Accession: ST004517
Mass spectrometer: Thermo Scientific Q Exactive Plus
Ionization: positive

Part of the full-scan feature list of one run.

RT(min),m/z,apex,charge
14.59,656.495,1.6e6,1
14.59,493.852,1.1e6,2
14.59,576.332,7.6e5,1
14.59,553.256,5.0e5,-
14.60,575.413,3.6e6,1
14.60,584.437,1.1e6,1
14.60,553.431,7.2e5,1
14.60,790.589,6.4e5,-
14.63,612.468,2.7e6,1
14.63,746.562,1.1e6,1
14.64,490.366,2.5e6,2
14.64,540.410,2.0e6,1
14.64,110.020,1.6e6,-
14.64,509.405,1.3e6,1
14.64,608.448,9.2e5,2
14.64,554.463,8.1e5,1
14.65,568.442,4.6e6,1
14.65,702.536,2.7e6,1
14.65,455.345,6.9e5,2
14.67,658.510,4.6e6,1
14.67,465.379,2.7e6,1
14.67,510.436,1.5e6,1
14.67,256.264,1.0e6,-
14.67,586.434,8.1e5,2
14.68,496.384,2.0e6,1
14.68,527.385,1.2e6,2
14.68,521.384,7.8e5,2
14.68,529.372,7.3e5,-
14.68,628.463,6.0e5,-
14.68,935.671,5.5e5,-
14.68,723.541,5.0e5,-
14.69,421.353,2.1e6,1
14.71,476.351,2.1e6,2
14.71,466.410,1.1e6,1
14.72,499.372,1.2e6,2
14.72,934.667,1.1e6,-
14.72,584.437,8.3e5,1
14.72,478.829,5.5e5,2
14.73,477.359,1.8e6,2
14.73,452.359,1.7e6,1
14.73,485.345,1.5e6,1
14.73,564.421,9.8e5,2
14.73,804.604,7.1e5,1
14.73,475.343,6.4e5,2
14.73,626.427,5.5e5,-
14.75,399.309,1.9e6,1
14.75,377.327,1.8e6,1
14.75,540.411,1.0e6,1
14.77,436.364,4.8e6,1
14.77,455.346,2.0e6,2
14.77,496.385,1.7e6,1
14.77,441.319,1.3e6,1
14.77,760.579,8.1e5,1
14.80,848.631,5.2e5,1
14.83,452.359,1.0e6,1
14.83,392.338,7.3e5,1
14.83,804.605,7.7e5,1
14.87,760.579,1.3e6,1
14.87,333.301,1.8e6,1
14.87,350.327,1.4e6,1
14.88,316.285,2.6e6,1
14.88,355.282,8.1e5,1
14.90,716.553,2.6e6,1
14.91,520.395,4.2e6,2
14.91,522.873,7.4e5,2
14.91,511.882,5.9e5,2
14.94,672.526,3.8e6,1
14.94,519.388,1.4e6,2
14.96,633.455,5.1e5,1
14.99,589.429,1.1e6,1
14.99,626.484,5.7e5,1
15.00,556.406,8.8e5,2
15.02,505.372,3.7e6,2
15.02,504.364,1.2e6,2
15.02,582.458,8.3e5,1
15.02,507.849,6.4e5,2
15.02,615.456,6.4e5,2
15.02,637.469,5.5e5,2
15.03,545.403,1.8e6,1
15.04,226.180,5.3e5,-
15.05,538.432,1.1e6,1
15.05,593.442,5.9e5,2
15.06,501.376,2.1e6,1
15.08,593.276,7.1e5,1
15.10,494.406,7.9e5,1
15.13,457.350,1.2e6,1
15.19,549.416,6.7e5,2
15.20,308.295,8.8e5,1
15.20,328.322,5.6e5,1
15.22,408.369,6.6e5,1
15.22,556.531,6.3e5,1
15.24,512.504,1.1e6,1
15.26,384.348,1.1e6,1
15.26,406.330,6.1e5,1
15.27,427.357,8.2e5,1
15.33,686.542,5.9e5,1
15.36,642.516,9.3e5,1
15.39,598.489,1.2e6,1
15.44,554.464,1.4e6,1
15.50,510.437,8.3e5,1
15.52,124.087,7.4e5,-
15.56,124.087,7.9e5,-
15.68,578.438,6.4e5,2
15.68,563.414,6.0e5,2
15.75,284.295,8.1e5,1
16.05,391.285,6.7e5,1
16.21,607.459,5.0e5,2
16.52,124.087,2.0e6,-
16.65,124.087,5.9e5,-
17.16,144.982,5.6e5,-
17.34,144.982,6.4e5,-
17.52,144.982,5.1e5,-
17.57,144.982,6.2e5,-
17.65,144.982,8.6e5,-
17.90,536.166,5.5e5,1
17.97,144.982,1.4e6,-
18.02,123.080,1.1e6,1
18.03,122.096,2.7e6,-
18.05,128.143,3.3e6,-
18.05,129.988,1.9e6,1
18.05,107.967,1.5e6,-
18.05,128.107,9.6e5,-
18.06,158.964,3.6e6,-
18.06,142.159,2.9e6,-
18.06,102.128,2.9e6,-
18.06,265.963,1.7e6,-
18.06,90.091,1.2e6,-
18.06,194.118,1.1e6,-
18.06,104.071,6.6e5,-
18.06,87.044,5.7e5,-
18.07,186.981,3.0e6,-
18.07,224.128,2.8e6,-
18.07,86.060,1.4e6,-
18.07,304.894,7.2e5,-
18.07,226.012,6.7e5,-
18.08,141.959,4.8e6,-
18.08,110.521,3.1e6,-
18.08,205.017,2.8e6,-
18.08,138.995,2.1e6,-
18.08,97.969,2.0e6,-
18.08,181.988,1.4e6,-
18.08,274.274,1.1e6,-
18.08,140.962,7.9e5,-
18.08,143.959,7.8e5,-
18.08,94.045,7.3e5,-
18.08,180.990,6.9e5,-
18.08,181.014,6.6e5,-
18.08,143.981,6.2e5,-
18.08,330.916,5.6e5,-
18.08,125.986,5.3e5,-
18.10,163.990,3.9e6,-
18.10,109.522,3.6e6,-
18.10,90.507,3.5e6,-
18.10,115.964,3.0e6,-
18.10,207.017,2.8e6,-
18.10,111.522,2.8e6,-
18.10,108.517,2.8e6,-
18.10,97.514,2.2e6,-
18.10,165.991,2.1e6,-
18.10,223.988,2.1e6,-
18.10,109.022,2.0e6,-
18.10,113.017,1.8e6,-
18.10,112.967,1.8e6,-
18.10,120.025,1.7e6,-
18.10,98.961,1.4e6,-
18.10,91.504,1.1e6,-
18.10,90.526,1.1e6,-
18.10,117.959,1.1e6,-
18.10,153.993,1.1e6,-
18.10,209.013,1.0e6,-
18.10,109.515,9.3e5,-
18.10,167.986,8.7e5,-
18.10,121.023,7.8e5,-
18.10,111.519,7.3e5,-
18.10,99.012,6.5e5,-
18.10,89.008,6.4e5,-
18.10,100.957,5.1e5,-
18.11,110.522,2.5e6,-
18.11,131.533,8.5e5,-
18.11,102.034,5.7e5,-
18.11,174.957,5.7e5,-
18.12,92.037,2.9e6,1
18.12,156.991,2.0e6,-
18.12,172.956,1.2e6,-
18.12,158.986,7.7e5,-
18.12,130.522,7.6e5,-
18.13,84.081,2.6e6,1
18.13,137.987,5.7e5,-
18.21,169.977,5.0e5,-
18.23,200.995,7.3e5,-
18.32,199.988,9.0e5,-
18.42,158.961,2.4e6,-
18.55,158.961,2.4e6,-
18.55,88.076,8.9e5,-
18.56,118.086,2.6e6,-
18.61,118.086,2.7e6,-
18.62,158.961,2.4e6,-
18.77,98.512,3.1e6,-
19.03,158.961,1.9e6,-
19.05,118.086,3.0e6,-
19.61,88.076,1.6e6,-
